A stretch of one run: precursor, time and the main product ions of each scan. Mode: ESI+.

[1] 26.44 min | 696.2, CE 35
strong (>30%): 679.2
medium (5-30%): 678.4
weak (<5%): 517.5 661.7

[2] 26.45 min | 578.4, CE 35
strong (>30%): 578.0
weak (<5%): 416.9

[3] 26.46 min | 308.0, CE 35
strong (>30%): 289.8 290.8 279.7
medium (5-30%): 233.8 294.3 255.8 168.8

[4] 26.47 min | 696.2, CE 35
strong (>30%): 678.2
medium (5-30%): 677.4
weak (<5%): 516.5 498.6 660.7

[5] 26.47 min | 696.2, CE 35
strong (>30%): 679.3
medium (5-30%): 678.5

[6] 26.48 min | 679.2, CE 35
strong (>30%): 660.6 498.5 620.0
medium (5-30%): 516.3 318.6 431.6 336.6 319.6 568.5 642.8 517.0 499.9 661.8 622.5 577.1
weak (<5%): 576.2 618.7 606.2 497.0 425.7 592.2 321.5

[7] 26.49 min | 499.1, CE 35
strong (>30%): 498.7
weak (<5%): 162.6 318.7

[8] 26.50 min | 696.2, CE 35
strong (>30%): 678.3
medium (5-30%): 677.6
weak (<5%): 516.4 498.6 660.8

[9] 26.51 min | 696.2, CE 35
strong (>30%): 679.2
medium (5-30%): 678.4
weak (<5%): 517.4

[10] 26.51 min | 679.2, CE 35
strong (>30%): 660.5 498.7 318.7 516.3
medium (5-30%): 336.7 661.5 620.0 431.9 499.7 319.6
weak (<5%): 656.2 618.7 517.2 470.6 657.6 646.8 388.8 568.8 433.0 546.8 524.9 480.3

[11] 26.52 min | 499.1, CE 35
strong (>30%): 162.6 318.7
medium (5-30%): 336.7

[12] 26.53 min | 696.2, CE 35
strong (>30%): 678.2
medium (5-30%): 677.5
weak (<5%): 516.6 498.8

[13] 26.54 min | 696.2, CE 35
strong (>30%): 679.2
medium (5-30%): 678.4
weak (<5%): 517.6

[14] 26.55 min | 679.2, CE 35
strong (>30%): 678.8 660.6 498.7
medium (5-30%): 620.1 516.5 318.7 336.6 431.8
weak (<5%): 646.7 515.8 661.2 413.7 597.8 630.8 643.7 665.7 591.9 605.7 643.1 480.8

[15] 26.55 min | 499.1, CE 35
strong (>30%): 162.6 318.7
medium (5-30%): 319.8

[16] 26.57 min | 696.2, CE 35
strong (>30%): 678.2
medium (5-30%): 677.4
weak (<5%): 516.5 498.8

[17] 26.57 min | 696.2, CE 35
strong (>30%): 679.3
medium (5-30%): 678.5
weak (<5%): 517.5 499.7

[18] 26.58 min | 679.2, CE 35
strong (>30%): 498.7 660.8 318.7 516.5
medium (5-30%): 336.7 432.0 498.1 619.9 470.5 319.7 283.6 528.5 632.7 607.1
weak (<5%): 633.8 252.5 655.8 298.2 414.7 345.0 634.7 568.9

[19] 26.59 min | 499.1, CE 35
strong (>30%): 162.6 318.7
medium (5-30%): 319.8 290.7

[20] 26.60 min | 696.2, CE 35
strong (>30%): 678.2
medium (5-30%): 677.4
weak (<5%): 516.6 498.7

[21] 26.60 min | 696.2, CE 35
strong (>30%): 679.1
weak (<5%): 678.2 517.5 499.7

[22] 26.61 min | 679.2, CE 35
strong (>30%): 498.5 660.1 660.8 431.9 516.1 620.0 318.5
medium (5-30%): 661.7 336.5 612.9 516.9 599.9 508.7 382.8 420.8 319.6 499.4 296.8 673.6 480.5
weak (<5%): 634.7 522.9

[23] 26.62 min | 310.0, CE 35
strong (>30%): 263.8 279.9 268.3 126.9
medium (5-30%): 274.9

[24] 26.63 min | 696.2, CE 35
strong (>30%): 678.2
medium (5-30%): 677.5
weak (<5%): 516.4 498.6

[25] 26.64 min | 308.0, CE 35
strong (>30%): 287.8 271.9 261.8 296.3 195.8 176.9
medium (5-30%): 277.7 230.8 241.0

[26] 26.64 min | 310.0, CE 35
strong (>30%): 292.0 301.0
medium (5-30%): 263.8 281.8 292.8 250.9 282.9 230.8
weak (<5%): 269.0

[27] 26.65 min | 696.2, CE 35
strong (>30%): 679.3 678.6
weak (<5%): 661.7 517.6

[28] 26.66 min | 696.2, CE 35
strong (>30%): 678.2
medium (5-30%): 677.6
weak (<5%): 516.6 498.5

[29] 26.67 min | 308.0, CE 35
strong (>30%): 290.7 272.8 289.8
medium (5-30%): 287.3 248.7 271.9 299.8 249.9
weak (<5%): 265.2

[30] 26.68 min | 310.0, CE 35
strong (>30%): 291.7 293.7 292.7
medium (5-30%): 282.7 273.7 268.7 218.8 235.8 255.8

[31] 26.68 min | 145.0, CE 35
strong (>30%): 132.0

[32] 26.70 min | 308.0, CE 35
strong (>30%): 290.9 289.7
medium (5-30%): 248.9 279.8 262.8 266.9 288.8

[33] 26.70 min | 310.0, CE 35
strong (>30%): 291.7
medium (5-30%): 301.0 273.9 292.8 267.9 264.9
weak (<5%): 294.3 280.7 250.8

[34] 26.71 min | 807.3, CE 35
strong (>30%): 774.8 644.8
medium (5-30%): 775.8
weak (<5%): 612.9 683.7

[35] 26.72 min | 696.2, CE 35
strong (>30%): 678.2
medium (5-30%): 677.4
weak (<5%): 695.8 516.5

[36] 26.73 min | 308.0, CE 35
strong (>30%): 290.7 266.1
medium (5-30%): 266.9 278.0 281.1 244.9 285.9 271.3
weak (<5%): 261.8

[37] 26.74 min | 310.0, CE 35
strong (>30%): 263.7 274.8
medium (5-30%): 249.1 282.8

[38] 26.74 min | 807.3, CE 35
strong (>30%): 774.8 644.8
medium (5-30%): 775.8 612.9
weak (<5%): 683.8

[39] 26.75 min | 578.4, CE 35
strong (>30%): 578.0
weak (<5%): 416.9

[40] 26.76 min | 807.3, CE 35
strong (>30%): 774.8
medium (5-30%): 644.7 612.8
weak (<5%): 775.8 683.8

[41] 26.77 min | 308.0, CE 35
strong (>30%): 289.8
medium (5-30%): 272.8 272.0 201.0 279.0 287.2 247.9 265.8 249.8
weak (<5%): 279.8

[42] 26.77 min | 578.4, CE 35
strong (>30%): 578.1
weak (<5%): 416.9

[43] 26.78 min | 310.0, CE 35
strong (>30%): 309.6
weak (<5%): 292.8 299.8 252.2 267.8 281.8 250.8 283.0

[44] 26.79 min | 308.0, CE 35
strong (>30%): 290.0
medium (5-30%): 280.7 266.2
weak (<5%): 279.0 298.8

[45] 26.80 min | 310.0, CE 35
strong (>30%): 291.9 292.8
medium (5-30%): 282.9 299.8 294.1 252.0 249.2 268.8 237.9 174.8

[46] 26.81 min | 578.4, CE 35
strong (>30%): 416.9

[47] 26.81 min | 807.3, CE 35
strong (>30%): 774.8
medium (5-30%): 644.7 775.8
weak (<5%): 612.8 683.7

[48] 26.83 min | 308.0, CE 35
strong (>30%): 265.7 254.1
medium (5-30%): 280.0 266.7

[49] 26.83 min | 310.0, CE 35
strong (>30%): 291.7 292.8
medium (5-30%): 267.8 264.8

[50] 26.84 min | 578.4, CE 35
strong (>30%): 578.0
weak (<5%): 417.0

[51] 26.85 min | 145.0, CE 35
strong (>30%): 144.5
weak (<5%): 145.5

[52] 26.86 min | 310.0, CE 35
strong (>30%): 309.6
weak (<5%): 291.7 292.8 267.8 278.7 282.9 283.9

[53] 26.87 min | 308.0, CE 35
strong (>30%): 289.7 248.9
medium (5-30%): 287.7 215.9 247.7 262.7
weak (<5%): 306.0

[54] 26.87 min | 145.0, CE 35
strong (>30%): 144.6

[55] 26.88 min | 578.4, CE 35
strong (>30%): 578.0
weak (<5%): 417.1

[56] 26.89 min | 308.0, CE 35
strong (>30%): 265.2 261.8 234.8 279.8
medium (5-30%): 266.9 271.2 228.2 248.8

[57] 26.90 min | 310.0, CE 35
strong (>30%): 292.7 274.7 288.8 268.7
medium (5-30%): 169.8 300.1 267.7

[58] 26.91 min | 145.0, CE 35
strong (>30%): 131.8

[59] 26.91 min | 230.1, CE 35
strong (>30%): 229.6

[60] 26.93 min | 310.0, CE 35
strong (>30%): 309.6
weak (<5%): 291.7 248.8 265.0 182.9 299.3 267.7 281.8 263.8 179.8 199.8 263.1 273.8 252.0 249.9

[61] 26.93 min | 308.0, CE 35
strong (>30%): 280.9 169.9

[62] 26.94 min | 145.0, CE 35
strong (>30%): 144.6
weak (<5%): 145.5

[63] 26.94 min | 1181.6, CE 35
strong (>30%): 1019.0 579.0 416.9 886.8 724.8 1048.7
medium (5-30%): 1018.3 740.8 527.0 578.4 902.8
weak (<5%): 688.7 886.2 1000.8 706.8 710.9 470.5 562.8 850.8 543.1 398.9 857.0

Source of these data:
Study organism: Solanum lycopersicum
MS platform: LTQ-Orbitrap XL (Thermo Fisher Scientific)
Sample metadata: organism: Solanum lycopersicum; cultivar: Micro-Tom; ecotype: Micro-Tom
Data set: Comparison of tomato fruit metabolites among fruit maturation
